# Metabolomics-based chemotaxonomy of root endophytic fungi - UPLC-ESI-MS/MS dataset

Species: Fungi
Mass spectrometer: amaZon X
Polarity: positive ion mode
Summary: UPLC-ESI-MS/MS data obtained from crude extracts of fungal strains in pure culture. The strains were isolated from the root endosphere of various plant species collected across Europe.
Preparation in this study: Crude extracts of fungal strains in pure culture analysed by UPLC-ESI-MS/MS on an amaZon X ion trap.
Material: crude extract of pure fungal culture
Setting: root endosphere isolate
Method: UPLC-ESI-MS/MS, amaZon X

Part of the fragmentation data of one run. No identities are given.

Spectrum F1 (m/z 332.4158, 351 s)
strong (>30%): 285.0778 286.1000
medium (5-30%): 169.0739 214.0308 216.0252 267.0796 296.1227 313.7319 314.0542
weak (<5%): 141.0674 146.1230 185.0169 215.0959 225.1160 266.7872 268.0392 287.0884 297.1283 313.1358 313.3511 314.6694 315.0494

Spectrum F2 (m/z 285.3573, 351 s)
strong (>30%): 125.0193 128.9940 154.0257 168.9945 185.0092 207.0454 221.0932 225.0300
medium (5-30%): 109.0406 121.0557 122.0057 126.0141 141.0274 142.9968 146.9746 155.0329 157.0295 163.1066 186.0234 189.0647 208.0604 267.0462

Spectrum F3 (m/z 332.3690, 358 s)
strong (>30%): 285.0920 286.1004
medium (5-30%): 214.0339 216.0504 267.1011 296.1043 313.1686 313.7793 314.0586
weak (<5%): 146.1443 166.9958 169.0320 185.0728 215.0203 239.1535 268.0992 287.1236 297.1248 324.8343

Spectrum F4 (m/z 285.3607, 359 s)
strong (>30%): 124.9890 129.0663 168.9990 184.9754 207.0675 225.0388
medium (5-30%): 108.9896 121.1009 141.0189 142.9963 152.9901 154.0702 155.0257 156.9867 163.0743 169.8724 179.0875 186.0285 189.0974 220.9910 249.0525 268.0602

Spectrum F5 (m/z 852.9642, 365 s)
strong (>30%): 706.4106 707.3727
medium (5-30%): 398.3096 399.2689 708.4321
weak (<5%): 366.3913 380.3281 381.2241 560.2343

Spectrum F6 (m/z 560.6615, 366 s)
strong (>30%): 380.2924 398.3366
medium (5-30%): 399.3540
weak (<5%): 168.9907 172.9905 191.0151 357.0868 367.1852 384.3013 385.2477 423.9283 456.0548 500.8343 528.8375 530.1421 531.3657 531.7772 540.7988 542.0551 547.7097 549.9606 555.2921

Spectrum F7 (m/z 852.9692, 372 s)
strong (>30%): 706.4254 707.4153
medium (5-30%): 398.3137 399.3394 708.4250
weak (<5%): 366.2314 380.3586 560.4122 561.3344 709.3780

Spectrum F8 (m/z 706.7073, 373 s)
strong (>30%): 398.3030 560.3451
medium (5-30%): 380.3212 399.3563 561.2833 562.2960
weak (<5%): 361.2597 366.2647 367.2437 381.2306 400.3888 433.9362 473.9284 484.2755 561.4939 574.2472 576.1053 664.6526 668.2734 681.8672 682.4613 690.2274

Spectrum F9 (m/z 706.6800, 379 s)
strong (>30%): 398.3142 518.9843 560.3301 561.3022
medium (5-30%): 350.0726 380.3216 399.3366 412.1353 413.0992 414.0482 520.0502 521.0205 562.3124 577.2784 578.2913 642.2787 642.6558 643.0150 670.1800 686.2617 688.1500 704.3148

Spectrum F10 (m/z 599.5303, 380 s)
strong (>30%): 305.9659 308.0674 315.9985 555.2006
medium (5-30%): 305.0438 307.0903 414.0530 422.8350 437.1466 449.3040 457.3968 493.2708 511.1640 512.2661 556.2286 564.0952 566.4425 580.1710 581.1012 581.9286 582.2302 583.0646

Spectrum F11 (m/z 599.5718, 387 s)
strong (>30%): 316.0814 511.2258 555.2122 580.0393 581.1046
medium (5-30%): 306.1480 331.0323 345.9665 368.1682 387.0540 449.0852 460.9917 472.0495 480.9212 482.0145 514.0352 535.2172 536.2363 537.2114 539.0080 556.1572 564.0181

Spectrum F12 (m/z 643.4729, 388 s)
strong (>30%): 376.1444 555.2498 567.1080 599.2181 607.0955
medium (5-30%): 377.0730 393.0114 490.1155 490.5990 495.0991 495.9281 497.9792 556.2161 559.9999 581.0361 600.2075 606.1282 610.2410 610.5405 624.0968 625.1013 636.2103
